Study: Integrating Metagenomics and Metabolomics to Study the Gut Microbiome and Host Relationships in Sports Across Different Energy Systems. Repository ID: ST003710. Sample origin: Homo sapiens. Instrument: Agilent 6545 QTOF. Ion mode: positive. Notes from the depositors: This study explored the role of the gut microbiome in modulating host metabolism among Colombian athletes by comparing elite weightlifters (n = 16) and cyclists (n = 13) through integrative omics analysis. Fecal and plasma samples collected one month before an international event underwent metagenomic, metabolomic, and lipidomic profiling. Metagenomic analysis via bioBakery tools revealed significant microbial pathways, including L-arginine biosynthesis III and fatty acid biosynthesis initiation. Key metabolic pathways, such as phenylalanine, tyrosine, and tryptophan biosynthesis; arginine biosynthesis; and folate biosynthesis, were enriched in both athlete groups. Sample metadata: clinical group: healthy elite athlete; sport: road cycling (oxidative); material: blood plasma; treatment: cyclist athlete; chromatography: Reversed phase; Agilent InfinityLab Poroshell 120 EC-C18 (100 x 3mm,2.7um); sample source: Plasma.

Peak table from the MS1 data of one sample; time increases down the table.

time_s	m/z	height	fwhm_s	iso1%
1048	850.785	4.2e3	34	-
1048	910.518	3.7e3	36	-
1048	766.653	3.5e3	19	-
1048	883.641	3.3e3	78	-
1048	841.488	2.7e3	67	-
1048	869.301	2.7e3	22	-
1048	402.359	2.6e3	100	-
1048	765.560	2.5e3	11	-
1048	119.086	2.2e3	8	-
1048	740.640	2.2e3	32	-
1048	809.745	2.0e3	14	-
1048	593.599	1.7e3	7	-
1048	744.663	1.6e3	7	-
1049	628.376	8.0e3	26	-
1049	579.496	4.9e3	35	-
1049	502.375	4.4e3	86	-
1049	992.752	4.2e3	90	79
1049	545.418	3.8e3	27	-
1049	546.422	2.6e3	23	-
1049	883.976	2.2e3	18	-
1049	893.759	2.1e3	15	-
1049	790.691	2.0e3	26	-
1050	299.351	6.4e3	44	-
1050	948.468	5.6e3	37	61
1050	976.495	3.4e3	40	-
1050	600.469	3.2e3	35	-
1050	567.417	3.0e3	14	-
1050	924.485	2.8e3	58	-
1050	383.331	2.3e3	10	-
1051	777.234	8.9e3	6	79
1051	888.803	7.4e3	33	59
1051	537.396	6.3e3	14	38
1051	599.464	4.2e3	29	-
1051	447.346	3.9e3	27	-
1051	107.085	3.5e3	10	-
1051	71.086	3.5e3	9	-
1051	340.392	3.4e3	12	-
1051	431.352	3.2e3	8	-
1051	123.117	3.1e3	29	-
1051	686.441	2.4e3	5	-
1051	792.701	1.6e3	23	-
1052	142.123	8.4e3	5	-
1052	170.154	8.3e3	5	-
1052	128.107	8.3e3	5	-
1052	1000.790	7.3e3	6	67
1052	109.101	7.0e3	8	-
1052	296.295	6.9e3	5	-
1052	121.101	6.4e3	7	-
1052	69.070	6.3e3	5	-
1052	97.101	6.1e3	6	-
1052	135.117	5.7e3	6	-
1052	100.076	5.7e3	4	-
1052	848.771	5.4e3	48	-
1052	57.070	5.3e3	7	-
1052	772.274	4.2e3	55	-
1052	111.117	4.0e3	5	-
1052	95.086	3.9e3	8	-
1052	674.506	3.5e3	7	-
1052	149.133	3.4e3	7	-
1052	81.070	3.1e3	5	-
1052	766.692	2.9e3	29	-
1052	360.324	2.8e3	5	-
1052	679.433	2.7e3	8	-
1052	265.253	2.6e3	11	-
1052	177.164	2.1e3	4	-
1052	445.120	2.1e3	6	-
1052	441.299	2.1e3	7	-
1052	212.237	2.0e3	20	-
1053	699.597	3.5e3	48	-
1053	656.512	3.2e3	14	-
1053	774.273	2.6e3	33	71
1053	823.759	2.4e3	27	-
1053	977.497	2.4e3	14	-
1053	556.442	1.7e3	8	-
1053	360.363	4.8e3	95	-
1053	682.636	3.9e3	10	-
1053	398.342	3.6e3	8	-
1054	774.633	3.1e3	14	-
1054	778.693	2.5e3	40	-
1054	776.605	2.1e3	7	-
1054	869.636	2.1e3	7	-
1055	906.493	8.1e3	43	-
1055	798.601	7.9e3	77	-
1055	833.642	3.0e3	12	-
1055	748.530	2.7e3	28	-
1055	779.579	2.5e3	43	-
1055	860.614	2.1e3	19	-
1055	575.502	2.1e3	7	-
1055	722.584	2.0e3	8	-
1055	854.653	1.8e3	7	-
1055	631.484	1.7e3	12	-
1056	807.633	9.0e3	16	-
1056	972.466	3.5e3	21	-
1056	754.572	3.3e3	44	-
1056	717.582	2.5e3	8	-
1056	884.666	2.3e3	6	-
1056	933.511	2.3e3	28	-
1056	734.605	2.2e3	16	-
1056	540.448	2.2e3	7	-
1056	107.050	1.6e3	12	-
1056	410.347	1.6e3	6	-
1057	347.177	5.9e3	5	-
1057	481.285	3.7e3	4	-
1057	753.566	2.4e3	24	-
1057	854.292	2.2e3	26	-
1057	815.576	2.1e3	33	-
1057	769.717	1.8e3	15	-
1057	710.542	1.7e3	6	-
1058	778.574	3.6e3	7	-
1058	627.537	2.2e3	17	-
1058	782.061	1.9e3	5	-
1058	304.333	1.8e3	13	-
1058	830.625	1.8e3	8	-
1058	753.524	1.7e3	16	-
1059	836.669	3.3e3	15	-
1059	973.468	2.9e3	19	-
1059	724.531	2.4e3	13	-
1060	597.509	3.3e3	6	-
1060	922.468	2.5e3	60	-
1060	794.058	2.5e3	10	78
1061	821.586	2.9e3	10	-
1061	849.554	2.6e3	22	-
1061	848.651	2.5e3	27	-
1061	793.053	2.3e3	13	-
1061	728.557	2.0e3	7	-
1061	818.511	2.0e3	20	-
1061	790.691	1.9e3	11	-
1061	796.741	1.9e3	11	-
1061	867.539	1.7e3	11	-
1062	747.574	7.9e3	95	-
1062	920.456	3.9e3	42	64
1062	711.543	3.9e3	37	63
1062	429.089	3.3e3	42	-
1062	418.036	2.7e3	8	-
1062	865.488	2.5e3	15	-
1062	974.480	2.5e3	23	-
1062	876.570	2.5e3	17	-
1062	776.590	2.4e3	15	-
1062	721.589	2.1e3	26	-
1062	944.470	2.1e3	13	-
1062	670.467	2.0e3	5	-
1062	559.093	1.9e3	6	-
1062	801.681	1.9e3	20	-
1062	675.544	1.9e3	17	-
1062	741.561	1.8e3	10	-
1062	841.486	1.7e3	9	-
1062	777.579	1.7e3	17	-
1063	824.557	8.9e3	22	-
1063	221.085	6.6e3	14	-
1063	223.064	6.1e3	10	-
1063	839.635	4.8e3	176	-
1063	523.136	4.7e3	12	-
1063	799.667	4.6e3	47	-
1063	824.649	3.4e3	101	-
1063	326.966	2.9e3	11	-
1063	850.560	2.4e3	21	-
1064	771.602	8.2e3	73	-
1064	299.062	4.1e3	10	-
1064	834.646	3.9e3	18	-
1064	872.540	3.6e3	20	-
1064	557.095	3.6e3	13	-
1064	751.569	3.5e3	46	-
1064	149.060	3.2e3	17	-
1064	207.033	2.7e3	7	-
1064	184.099	2.4e3	33	-
1064	865.526	2.4e3	24	-
1064	874.554	2.4e3	11	-
1064	558.096	2.4e3	8	-
1064	883.972	1.8e3	6	-
1064	837.677	1.7e3	9	-
1065	820.580	6.0e3	10	-
1065	848.549	5.2e3	21	-
1065	391.286	4.8e3	5	-
1065	297.083	3.3e3	14	-
1065	833.647	3.3e3	19	-
1065	149.069	2.4e3	4	-
1065	194.118	1.8e3	11	-
1065	817.645	1.3e3	9	-
1066	522.139	8.9e3	12	-
1066	147.066	7.7e3	14	-
1066	826.565	3.0e3	24	-
1066	733.613	2.6e3	51	-
1066	817.593	2.5e3	29	-
1066	225.043	2.5e3	13	-
1066	343.017	2.1e3	10	-
1066	816.699	1.6e3	11	-
1067	790.619	9.1e3	54	-
1067	774.637	3.1e3	9	-
1067	298.365	2.6e3	9	-
1067	719.579	2.0e3	17	-
1067	717.557	1.9e3	15	-
1067	862.631	1.6e3	9	-
1068	820.618	7.8e3	52	-
1068	659.483	5.4e3	7	86
1068	755.543	3.0e3	53	-
1068	753.586	2.8e3	22	-
1068	720.588	2.5e3	23	-
1068	793.649	2.4e3	6	-
1068	748.605	2.2e3	9	-
1068	857.585	1.7e3	8	-
1069	312.327	7.7e3	6	-
1069	798.630	6.4e3	26	-
1069	820.588	5.4e3	6	-
1069	370.356	3.8e3	13	-
1069	707.542	3.6e3	31	-
1069	834.655	3.4e3	12	79
1069	748.578	3.3e3	60	-
1069	873.544	2.6e3	16	-
1069	800.670	2.5e3	58	-
1069	119.086	2.1e3	10	-
1070	281.248	7.4e3	9	-
1070	833.524	2.2e3	9	-
1070	844.526	2.2e3	24	78
1070	177.113	2.1e3	21	-
1070	770.701	2.1e3	9	-
1070	745.664	1.9e3	10	-
1071	799.542	6.2e3	31	-
1071	751.578	2.5e3	11	-
1071	817.597	2.4e3	12	-
1071	750.502	2.3e3	9	-
1071	263.237	2.2e3	13	-
1072	702.214	7.9e3	7	59
1072	706.540	6.0e3	28	-
1072	754.540	5.3e3	37	-
1072	840.635	3.1e3	29	-
1072	812.732	3.0e3	6	-
1072	773.650	2.9e3	9	-
1072	674.505	2.6e3	23	-
1072	952.483	1.9e3	19	-
1073	637.469	8.5e3	9	84
1073	84.946	6.4e3	21	-
1073	800.540	5.3e3	18	51
1073	86.941	3.3e3	17	-
1073	809.714	2.1e3	6	-
1073	336.326	2.0e3	9	-
1073	901.493	2.0e3	23	-
1073	755.607	1.9e3	16	-
1073	723.542	1.6e3	5	-
1073	870.518	1.5e3	9	-
1074	812.543	4.5e3	16	69
1074	90.933	2.7e3	20	-
1074	850.668	2.0e3	36	-
1074	747.653	1.9e3	12	-
1074	1036.438	1.8e3	11	-
1074	930.487	1.8e3	9	-
1075	888.520	5.3e3	19	64
1075	75.954	3.1e3	9	-
1075	812.034	2.8e3	19	-
1075	502.330	2.8e3	24	-
1075	1032.426	2.7e3	11	-
1075	1034.427	2.6e3	11	-
1075	184.087	2.6e3	15	-
1075	91.940	2.5e3	19	-
1075	748.614	2.2e3	27	-
1075	875.512	2.1e3	13	-
1075	526.330	2.0e3	18	-
1075	699.545	1.9e3	14	-
1075	765.526	1.7e3	10	-
1075	988.437	1.5e3	7	-
1075	984.421	1.5e3	13	-
1076	860.499	8.3e3	17	73
1076	59.931	5.7e3	23	-
1076	800.036	3.9e3	19	-
1076	148.868	2.6e3	10	-
1076	865.508	2.4e3	7	-
1076	791.628	2.3e3	6	-
1076	73.930	2.3e3	13	-
1076	1010.430	2.3e3	10	-
1076	485.358	2.1e3	27	-
1076	796.702	1.6e3	14	-
1077	886.503	7.4e3	19	61
1077	252.858	6.4e3	10	-
1077	250.863	6.3e3	11	-
1077	98.971	5.9e3	25	-
1077	118.967	4.7e3	29	-
1077	799.029	3.0e3	20	-
1077	811.029	2.7e3	16	-
1077	151.871	2.7e3	11	-
1077	324.792	2.1e3	7	-
1077	733.604	1.9e3	12	-
1077	795.689	1.8e3	5	-
1077	879.499	1.7e3	24	-
1077	912.524	1.6e3	15	-
1077	801.686	1.5e3	13	-
1078	59.050	4.0e3	27	-
1078	337.167	2.7e3	20	-
1078	79.938	2.5e3	24	-
1078	599.504	2.5e3	16	-
1078	75.962	2.5e3	24	-
1078	873.497	2.4e3	9	68
1078	361.168	2.4e3	17	-
1078	254.855	2.1e3	9	-
1078	192.858	2.0e3	11	-
1079	93.956	3.6e3	27	-
1079	923.495	2.2e3	25	-
1079	117.091	2.0e3	12	-
1079	720.550	1.8e3	13	-
1079	352.340	1.4e3	25	-
1079	494.712	1.3e3	5	-
1080	885.500	8.1e3	18	-
1080	493.713	2.3e3	11	-
1080	326.788	2.1e3	11	-
1080	794.720	1.9e3	13	-
1080	77.039	1.8e3	29	-
1080	892.522	1.6e3	10	-
1080	116.984	1.6e3	6	-
1080	57.943	1.4e3	9	-
1081	98.982	5.9e3	28	-
1081	102.955	4.7e3	25	-
1081	74.938	3.6e3	26	-
1081	149.876	3.1e3	15	-
1081	859.500	2.7e3	20	-
1081	764.564	2.2e3	10	-
1081	575.505	2.1e3	25	-
1081	746.655	1.8e3	8	-
1081	117.959	1.7e3	23	-
1081	595.494	1.7e3	21	-
1081	869.513	1.5e3	22	-
1082	87.936	5.7e3	20	-
1082	826.547	2.3e3	11	-
1082	769.677	1.8e3	5	-
1082	706.588	1.7e3	15	-
1082	725.535	1.7e3	9	-
1082	135.117	1.6e3	14	-
1082	720.587	1.5e3	5	-
1082	593.486	1.5e3	9	-
1082	878.506	1.4e3	8	-
1082	121.072	1.3e3	54	-
1083	194.854	1.8e3	6	-
1083	719.539	1.4e3	8	-
1083	82.938	1.4e3	16	-
1084	115.964	3.2e3	27	-
1084	114.956	1.9e3	23	-
1084	925.501	1.8e3	12	-
1084	841.487	1.4e3	12	-
1084	716.573	1.4e3	7	-
1084	92.948	1.4e3	18	-
1084	726.546	1.3e3	10	-
1085	864.493	4.0e3	42	-
1085	62.929	2.9e3	35	-
1085	75.954	2.8e3	14	-
1085	798.638	2.6e3	8	-
1085	101.962	1.8e3	7	-
1085	340.350	1.7e3	17	-
1085	901.514	1.5e3	8	-
1085	874.468	1.5e3	18	-
1085	627.535	1.4e3	22	-
1085	898.468	1.3e3	10	-
1086	506.361	2.9e3	23	-
1086	504.345	2.3e3	21	-
1086	850.538	2.1e3	10	73
1086	774.630	2.0e3	6	-
1086	76.933	1.8e3	19	-
1087	866.501	2.4e3	27	-
1087	661.529	2.3e3	15	-
1087	629.380	2.1e3	17	-
1087	100.966	1.8e3	9	-
1087	83.930	1.8e3	7	-
1087	850.549	1.7e3	15	-
1088	793.557	1.3e3	5	-
1088	878.466	1.3e3	6	-
1089	571.429	5.3e3	13	60
1089	68.982	2.6e3	13	-
1089	215.889	2.6e3	19	-
1089	840.486	2.3e3	16	-
1089	67.998	2.0e3	18	-
1089	137.964	1.9e3	18	-
1089	121.101	1.6e3	18	-
1089	91.930	1.4e3	17	-
1089	114.091	1.4e3	20	-
1089	327.217	1.4e3	11	-
1089	86.993	1.3e3	4	-
1090	865.492	2.9e3	19	-
1090	284.295	2.6e3	15	-
1090	478.354	1.9e3	10	-
1090	107.086	1.8e3	5	-
1090	876.469	1.6e3	15	-
1090	222.113	1.5e3	14	-
1090	871.507	1.4e3	15	-
1090	105.954	1.3e3	5	-
1091	76.943	2.3e3	14	-
1091	132.102	2.0e3	14	-
1091	85.955	1.5e3	32	-
1091	99.958	1.4e3	10	-
1091	852.475	1.3e3	7	-
1092	575.468	2.6e3	13	42
1092	95.086	1.6e3	14	-
1092	279.233	1.3e3	10	-
1093	619.491	4.6e3	10	37
1093	224.128	3.5e3	41	-
1093	281.247	2.7e3	14	-
1093	617.475	1.5e3	6	-
1093	866.528	1.4e3	21	-
1093	343.195	1.3e3	10	-
1094	107.049	3.0e3	23	-
1094	123.117	1.8e3	15	-
1094	98.951	1.8e3	24	-
1094	92.903	1.5e3	14	-
1094	398.762	1.3e3	13	-
1095	75.936	2.6e3	11	-
